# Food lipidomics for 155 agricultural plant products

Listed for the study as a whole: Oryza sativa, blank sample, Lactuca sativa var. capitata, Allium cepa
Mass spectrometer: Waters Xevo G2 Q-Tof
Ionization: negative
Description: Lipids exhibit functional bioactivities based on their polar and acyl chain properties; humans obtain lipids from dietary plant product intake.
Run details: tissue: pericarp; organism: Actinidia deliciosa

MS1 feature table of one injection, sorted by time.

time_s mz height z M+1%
170 144.877 3.0e2 - -
170 671.463 2.0e2 - -
170 99.926 1.8e2 - -
170 192.017 1.0e2 - -
171 610.374 1.6e2 - -
171 430.625 2.0e2 - -
171 169.879 2.8e2 - -
171 177.905 1.3e2 - -
172 601.385 3.5e2 - -
172 115.003 3.5e2 - -
172 156.979 1.1e2 - -
172 134.894 1.4e2 - -
172 197.808 4.1e2 - -
172 144.925 1.1e2 - -
172 601.401 3.7e2 - -
172 106.040 2.5e2 - -
172 183.941 1.4e2 - -
173 503.391 2.4e2 - -
173 121.038 2.2e2 - -
173 101.933 2.1e2 - -
173 601.392 4.0e2 - -
173 320.714 4.0e2 - -
173 602.390 3.0e2 - -
173 197.803 2.4e2 - -
173 200.854 1.7e2 - -
173 219.845 3.3e2 - -
173 107.023 1.4e2 - -
174 759.495 1.7e2 - -
174 123.057 2.0e2 - -
174 256.230 1.5e2 - -
175 200.862 2.2e2 - -
175 118.923 1.9e2 - -
175 142.877 1.6e2 - -
175 144.923 1.4e2 - -
175 109.045 4.8e2 - -
176 484.345 2.4e2 - -
176 144.883 2.7e2 - -
177 320.719 5.2e2 - -
177 173.011 2.1e2 - -
177 154.997 1.1e2 - -
177 616.266 5.0e2 1 64
177 599.304 4.2e2 - -
177 1079.664 3.9e2 - -
177 116.927 1.5e2 - -
177 853.519 1.4e2 - -
178 1550.026 5.3e2 - -
178 850.517 4.2e2 - -
178 322.713 3.7e2 - -
178 868.518 2.4e2 - -
178 835.532 2.2e2 - -
178 139.959 1.4e2 - -
178 675.247 1.0e2 - -
179 582.350 5.6e2 - -
179 581.405 4.5e2 - -
179 594.410 4.2e2 - -
179 583.341 3.5e2 - -
179 685.295 2.7e2 - -
179 299.197 2.6e2 - -
179 637.411 2.0e2 - -
179 752.496 1.7e2 - -
179 768.482 1.5e2 - -
180 192.025 1.9e2 - -
181 662.204 3.4e2 - -
181 109.039 5.2e2 - -
182 101.930 2.7e2 - -
182 219.845 3.9e2 - -
183 99.925 1.8e2 - -
183 463.346 4.8e2 - -
183 144.916 1.5e2 - -
183 199.806 1.7e2 - -
183 134.035 1.2e2 - -
183 116.927 3.4e2 - -
183 195.810 2.8e2 - -
184 101.934 2.0e2 - -
184 322.717 5.1e2 - -
184 299.196 2.6e2 - -
184 142.882 4.5e2 - -
185 195.807 4.0e2 - -
185 320.710 5.0e2 - -
185 136.048 2.3e2 - -
185 571.361 2.8e2 - -
185 397.332 4.0e2 - -
185 221.846 2.5e2 - -
185 200.855 1.5e2 - -
185 162.840 1.3e2 - -
186 101.929 1.8e2 - -
186 148.052 1.7e2 - -
186 194.903 1.4e2 - -
186 965.563 1.2e2 - -
187 498.376 3.1e2 - -
187 717.431 1.8e2 - -
187 318.718 4.6e2 - -
187 875.523 2.4e2 - -
187 130.037 1.5e2 - -
187 197.809 4.2e2 - -
187 257.823 1.7e2 - -
187 461.367 2.6e2 - -
188 324.716 1.7e2 - -
188 695.472 2.7e2 - -
188 111.008 5.5e2 - -
188 200.855 2.1e2 - -
188 159.978 2.0e2 - -
189 833.529 2.6e2 - -
189 136.894 2.0e2 - -
189 875.505 1.7e2 - -
189 215.932 1.3e2 - -
189 1002.617 1.3e2 - -
189 134.036 2.6e2 - -
189 101.933 2.7e2 - -
189 832.542 2.7e2 - -
189 671.460 2.2e2 - -
189 160.844 1.0e2 - -
189 816.545 2.6e2 - -
189 745.490 1.8e2 - -
190 106.037 1.6e2 - -
190 318.719 1.3e2 - -
190 162.839 1.3e2 - -
190 200.865 1.2e2 - -
190 609.390 3.7e2 - -
190 832.527 3.4e2 - -
190 99.927 1.4e2 - -
190 728.477 3.7e2 - -
190 322.715 3.6e2 - -
190 835.515 2.0e2 - -
190 116.927 1.7e2 - -
191 199.805 1.8e2 - -
191 197.804 4.1e2 - -
191 195.809 3.7e2 - -
191 744.475 2.8e2 - -
192 842.570 1.5e2 - -
192 219.848 3.6e2 - -
192 922.472 1.9e2 - -
192 116.927 2.0e2 - -
192 816.531 1.2e2 - -
193 221.841 3.6e2 - -
193 671.459 3.0e2 - -
193 130.040 1.5e2 - -
193 770.503 1.3e2 - -
193 935.456 1.2e2 - -
193 433.334 4.8e2 - -
193 144.882 3.8e2 - -
193 951.468 1.9e2 - -
193 752.479 1.7e2 - -
194 795.563 2.1e2 - -
194 921.461 2.4e2 - -
194 953.429 2.0e2 - -
195 136.049 1.3e2 - -
195 597.392 3.7e2 - -
195 696.458 2.1e2 - -
195 102.933 1.6e2 - -
195 144.920 1.5e2 - -
196 322.719 4.6e2 - -
196 200.854 1.8e2 - -
196 134.035 2.6e2 - -
196 433.331 2.8e2 - -
196 695.474 2.6e2 - -
197 447.344 3.3e2 - -
197 381.330 1.9e2 - -
197 778.469 1.8e2 - -
197 180.842 4.8e2 - -
197 813.484 3.8e2 - -
197 136.051 1.6e2 - -
197 123.055 1.3e2 - -
198 636.412 5.3e2 - -
198 590.449 3.5e2 - -
198 531.382 1.8e2 - -
198 320.711 1.6e2 - -
199 142.877 3.0e2 - -
201 169.052 1.6e2 - -
201 134.034 1.3e2 - -
201 546.386 1.7e2 - -
201 159.974 1.4e2 - -
202 545.395 3.6e2 - -
202 144.881 3.6e2 - -
202 136.043 2.1e2 - -
202 182.835 1.8e2 - -
202 971.550 1.2e2 - -
202 148.053 2.1e2 - -
203 341.310 1.8e2 - -
203 967.570 1.7e2 - -
204 101.933 3.4e2 - -
204 842.498 2.8e2 - -
204 635.458 4.7e2 - -
204 660.455 1.8e2 - -
204 130.043 1.4e2 - -
204 106.040 1.4e2 - -
205 159.061 1.2e2 - -
206 144.882 3.2e2 - -
206 146.877 1.2e2 - -
207 116.025 1.7e2 - -
207 671.469 3.8e2 - -
207 195.810 2.2e2 - -
207 221.838 1.8e2 - -
207 123.057 1.7e2 - -
207 820.518 3.1e2 - -
207 134.897 2.4e2 - -
207 318.720 1.1e2 - -
208 695.472 2.7e2 - -
208 122.035 1.4e2 - -
208 111.014 1.3e2 - -
208 116.927 3.1e2 - -
208 865.508 2.8e2 - -
208 821.502 2.4e2 - -
208 109.041 5.0e2 - -
208 197.805 3.4e2 - -
208 322.720 2.2e2 - -
208 134.034 1.8e2 - -
209 133.011 3.9e2 - -
209 115.003 3.6e2 - -
209 159.978 2.5e2 - -
209 780.481 4.1e2 - -
209 322.709 2.4e2 - -
209 882.514 1.8e2 - -
209 767.495 3.7e2 - -
209 129.019 2.3e2 - -
209 637.430 5.1e2 - -
209 197.808 2.3e2 - -
209 789.508 1.4e2 - -
211 1034.552 2.8e2 - -
211 320.719 2.1e2 - -
212 1096.583 4.3e2 - -
215 107.026 2.0e2 - -
215 695.462 3.8e2 - -
215 840.524 2.9e2 - -
216 792.509 3.5e2 - -
216 136.051 2.0e2 - -
217 802.457 2.9e2 - -
218 812.499 5.4e2 - -
218 839.530 4.5e2 - -
218 834.401 4.2e2 - -
218 182.837 3.3e2 - -
218 167.877 1.2e2 - -
220 777.553 4.8e2 - -
220 491.415 3.8e2 - -
220 757.474 1.4e2 - -
221 789.521 4.4e2 - -
222 791.527 3.3e2 - -
222 986.603 3.9e2 - -
222 707.457 2.7e2 - -
222 974.455 1.4e2 - -
222 424.353 1.4e2 - -
223 142.886 5.0e2 - -
223 710.491 2.5e2 - -
224 974.574 4.6e2 - -
224 695.470 2.3e2 - -
224 918.499 2.0e2 - -
224 939.543 1.8e2 - -
225 814.498 2.0e2 - -
225 602.466 1.3e2 - -
226 777.535 5.2e2 - -
226 485.295 2.8e2 - -
229 828.555 3.1e2 - -
229 1598.051 2.3e2 - -
231 804.480 2.1e2 - -
231 938.531 1.1e2 - -
231 876.525 1.1e2 - -
232 847.537 4.3e2 - -
232 1073.567 3.8e2 - -
232 816.508 1.4e2 - -
234 743.553 4.9e2 - -
234 187.943 2.6e2 - -
234 1073.643 2.1e2 - -
234 320.721 1.8e2 - -
234 1011.565 3.8e2 - -
234 142.881 3.1e2 - -
234 116.927 2.8e2 - -
234 144.924 1.8e2 - -
234 698.483 1.5e2 - -
235 1057.553 2.8e2 - -
235 587.431 2.6e2 - -
235 115.004 2.4e2 - -
235 169.882 3.9e2 - -
235 850.561 3.5e2 - -
236 978.583 5.3e2 - -
236 845.549 3.9e2 - -
236 762.523 3.2e2 - -
236 846.542 3.1e2 - -
236 144.882 2.9e2 - -
237 790.516 4.7e2 - -
237 862.567 1.5e2 - -
238 1556.093 4.5e2 - -
238 868.534 3.7e2 - -
239 839.539 4.8e2 1 57
239 453.400 2.1e2 - -
239 935.516 1.9e2 - -
239 136.055 1.3e2 - -
240 1494.048 5.1e2 - -
240 839.549 3.6e2 - -
240 1434.985 1.2e2 - -
241 1583.084 2.6e2 - -
241 940.531 2.1e2 - -
241 743.512 2.0e2 - -
243 700.485 1.6e2 - -
244 915.609 4.0e2 - -
244 979.604 3.7e2 - -
246 843.557 4.2e2 1 64
246 159.975 3.0e2 - -
246 692.430 2.9e2 - -
246 865.563 1.1e2 - -
246 431.354 2.6e2 - -
246 765.531 2.0e2 - -
246 101.933 1.5e2 - -
246 447.349 1.4e2 - -
247 776.549 5.0e2 - -
247 977.597 3.1e2 - -
247 941.611 1.9e2 - -
247 320.711 5.0e2 - -
247 453.433 3.8e2 - -
247 711.391 3.5e2 - -
247 322.718 2.2e2 - -
247 106.043 1.9e2 - -
248 786.576 4.3e2 - -
248 1004.616 3.5e2 - -
248 888.552 1.8e2 - -
248 123.057 1.7e2 - -
248 853.581 5.2e2 - -
248 115.002 3.5e2 - -
248 699.502 1.8e2 - -
249 764.517 5.5e2 - -
249 112.010 1.4e2 - -
249 192.020 1.4e2 - -
249 171.065 1.4e2 - -
249 849.503 3.8e2 - -
249 853.593 2.2e2 - -
249 383.352 1.9e2 - -
249 431.349 3.2e2 - -
249 148.052 2.8e2 - -
249 710.891 2.8e2 - -
249 911.521 2.6e2 - -
249 487.398 2.0e2 - -
249 786.527 3.7e2 - -
249 169.878 3.4e2 - -
249 697.483 2.4e2 - -
250 818.532 2.7e2 - -
250 713.499 2.5e2 - -
250 821.568 2.3e2 - -
250 777.557 2.3e2 - -
250 765.539 2.2e2 - -
250 130.041 1.9e2 - -
250 835.560 1.3e2 - -
250 792.525 5.3e2 - -
250 517.422 3.0e2 - -
250 732.433 1.7e2 - -
250 852.571 5.6e2 - -
250 870.540 4.3e2 - -
250 142.884 3.5e2 - -
250 144.878 2.3e2 - -
250 121.040 2.2e2 - -
251 717.501 2.0e2 - -
251 106.038 1.5e2 - -
251 847.572 3.0e2 - -
251 832.537 1.5e2 - -
252 1473.069 4.2e2 - -
252 941.624 4.1e2 - -
252 711.497 1.8e2 - -
252 819.545 5.6e2 - -
252 397.367 3.6e2 - -
252 843.543 2.6e2 - -
252 136.047 1.8e2 - -
252 782.514 1.6e2 - -
252 980.592 1.1e2 - -
253 938.531 3.2e2 - -
253 862.580 3.0e2 - -
253 1005.610 2.6e2 - -
253 1055.608 1.7e2 - -
254 144.884 2.8e2 - -
254 875.528 2.6e2 - -
254 596.451 2.3e2 - -
254 1498.083 2.2e2 1 127
254 1572.110 1.1e2 - -
255 1013.634 3.2e2 1 101
255 954.458 1.2e2 - -
255 129.020 1.1e2 - -
255 672.484 2.2e2 - -
255 406.349 1.0e2 - -
256 818.544 3.2e2 - -
256 629.862 3.0e2 - -
256 101.936 2.5e2 - -
256 875.509 2.5e2 - -
256 870.577 2.3e2 - -
256 142.883 2.4e2 - -
256 840.434 2.0e2 - -
257 743.542 3.9e2 - -
257 897.534 2.8e2 - -
257 871.565 1.9e2 - -
257 107.024 1.8e2 - -
257 840.570 4.8e2 - -
257 1524.065 3.1e2 - -
257 717.896 2.9e2 - -
257 750.534 1.9e2 - -
257 876.537 1.3e2 - -
257 830.518 1.3e2 - -
257 696.473 5.6e2 - -
257 144.882 3.2e2 - -
257 854.514 4.2e2 - -
257 790.522 3.8e2 - -
257 182.835 2.1e2 - -
257 842.526 1.8e2 - -
258 630.368 2.9e2 - -
258 698.496 2.8e2 - -
